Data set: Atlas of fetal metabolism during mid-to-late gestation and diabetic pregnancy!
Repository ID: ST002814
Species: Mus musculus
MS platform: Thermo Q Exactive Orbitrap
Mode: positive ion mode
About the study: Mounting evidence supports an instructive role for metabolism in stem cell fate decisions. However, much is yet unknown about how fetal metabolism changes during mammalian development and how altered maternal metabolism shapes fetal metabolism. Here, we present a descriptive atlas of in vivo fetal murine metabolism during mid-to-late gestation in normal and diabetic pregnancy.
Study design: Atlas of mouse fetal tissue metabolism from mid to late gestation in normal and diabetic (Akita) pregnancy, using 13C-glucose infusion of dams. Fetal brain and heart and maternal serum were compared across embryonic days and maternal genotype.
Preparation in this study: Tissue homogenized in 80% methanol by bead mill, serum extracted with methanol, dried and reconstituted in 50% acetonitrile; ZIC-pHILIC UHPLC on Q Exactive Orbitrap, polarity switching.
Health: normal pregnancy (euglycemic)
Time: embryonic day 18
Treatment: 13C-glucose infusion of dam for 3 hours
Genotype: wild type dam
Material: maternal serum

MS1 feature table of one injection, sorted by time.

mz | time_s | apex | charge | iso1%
289.933 | 881 | 5.1e3 | - | -
150.112 | 884 | 1.1e4 | - | -
212.074 | 888 | 8.6e3 | - | -
173.136 | 888 | 8.4e3 | - | -
180.101 | 888 | 6.0e3 | - | -
171.088 | 888 | 5.6e3 | - | -
432.886 | 891 | 1.5e4 | - | -
115.095 | 891 | 6.9e3 | - | -
355.943 | 895 | 7.6e3 | - | -
373.944 | 898 | 2.0e4 | - | -
311.944 | 898 | 1.4e4 | - | -
277.094 | 898 | 1.0e4 | - | -
308.998 | 898 | 7.2e3 | - | -
183.101 | 898 | 6.7e3 | - | -
275.942 | 898 | 6.3e3 | - | -
313.933 | 898 | 5.8e3 | - | -
253.966 | 898 | 5.6e3 | - | -
298.958 | 898 | 5.4e3 | - | -
375.936 | 902 | 3.5e4 | 1 | 17
212.105 | 902 | 2.8e4 | - | -
212.108 | 902 | 1.2e4 | - | -
256.983 | 902 | 1.1e4 | - | -
169.085 | 902 | 5.7e3 | - | -
198.148 | 902 | 4.9e3 | - | -
232.117 | 902 | 4.1e3 | - | -
378.899 | 905 | 3.0e4 | 1 | 18
370.981 | 905 | 2.4e4 | - | -
157.122 | 905 | 1.4e4 | - | -
427.930 | 905 | 9.2e3 | - | -
331.943 | 905 | 9.1e3 | - | -
173.080 | 905 | 8.1e3 | - | -
200.200 | 905 | 7.8e3 | - | -
334.960 | 905 | 6.4e3 | - | -
300.200 | 905 | 5.8e3 | - | -
118.120 | 905 | 5.5e3 | - | -
95.061 | 905 | 4.3e3 | - | -
234.076 | 909 | 4.0e5 | - | -
194.084 | 909 | 1.8e5 | - | -
193.094 | 909 | 9.2e4 | 1 | 8
351.936 | 909 | 5.2e4 | 1 | 16
209.068 | 909 | 5.0e4 | - | -
122.081 | 909 | 4.7e4 | - | -
297.959 | 909 | 4.6e4 | - | -
261.120 | 909 | 4.3e4 | - | -
346.981 | 909 | 4.2e4 | 1 | 20
250.993 | 909 | 4.0e4 | - | -
212.084 | 909 | 3.6e4 | - | -
274.993 | 909 | 3.5e4 | - | -
452.879 | 909 | 2.3e4 | 1 | 22
215.093 | 909 | 1.9e4 | - | -
164.091 | 909 | 1.8e4 | - | -
277.956 | 909 | 1.6e4 | - | -
454.867 | 909 | 1.5e4 | - | -
141.091 | 909 | 1.3e4 | - | -
257.966 | 909 | 1.2e4 | - | -
545.997 | 909 | 1.1e4 | - | -
352.970 | 909 | 9.6e3 | - | -
280.983 | 909 | 9.6e3 | - | -
414.875 | 909 | 7.6e3 | - | -
155.990 | 909 | 7.4e3 | - | -
352.920 | 909 | 7.1e3 | - | -
142.122 | 909 | 7.1e3 | - | -
172.169 | 909 | 6.3e3 | - | -
541.042 | 909 | 6.1e3 | - | -
118.100 | 909 | 5.7e3 | - | -
200.164 | 909 | 5.6e3 | - | -
180.002 | 909 | 5.3e3 | - | -
91.054 | 909 | 5.2e3 | - | -
394.967 | 909 | 4.7e3 | - | -
212.090 | 912 | 7.2e4 | 1 | 25
212.059 | 912 | 3.2e4 | - | -
269.004 | 912 | 1.5e4 | - | -
216.047 | 912 | 1.1e4 | - | -
153.091 | 912 | 7.9e3 | - | -
309.164 | 912 | 7.0e3 | - | -
496.868 | 912 | 6.8e3 | - | -
102.013 | 912 | 6.6e3 | - | -
104.082 | 912 | 6.3e3 | - | -
195.977 | 912 | 6.3e3 | - | -
347.965 | 912 | 5.8e3 | - | -
316.990 | 912 | 5.4e3 | - | -
236.112 | 912 | 5.4e3 | - | -
163.075 | 912 | 5.4e3 | - | -
134.081 | 912 | 5.3e3 | - | -
161.092 | 912 | 4.4e3 | - | -
412.887 | 912 | 4.3e3 | - | -
212.128 | 916 | 4.0e4 | - | -
275.977 | 916 | 9.2e3 | - | -
313.954 | 916 | 8.8e3 | - | -
367.910 | 916 | 6.2e3 | - | -
251.977 | 919 | 2.7e4 | - | -
233.967 | 919 | 2.0e4 | - | -
173.016 | 919 | 1.8e4 | - | -
195.087 | 919 | 1.6e4 | - | -
401.246 | 919 | 8.0e3 | - | -
377.924 | 919 | 7.5e3 | - | -
162.112 | 919 | 6.8e3 | - | -
142.938 | 919 | 6.8e3 | - | -
174.000 | 923 | 2.1e4 | - | -
294.024 | 923 | 1.1e4 | - | -
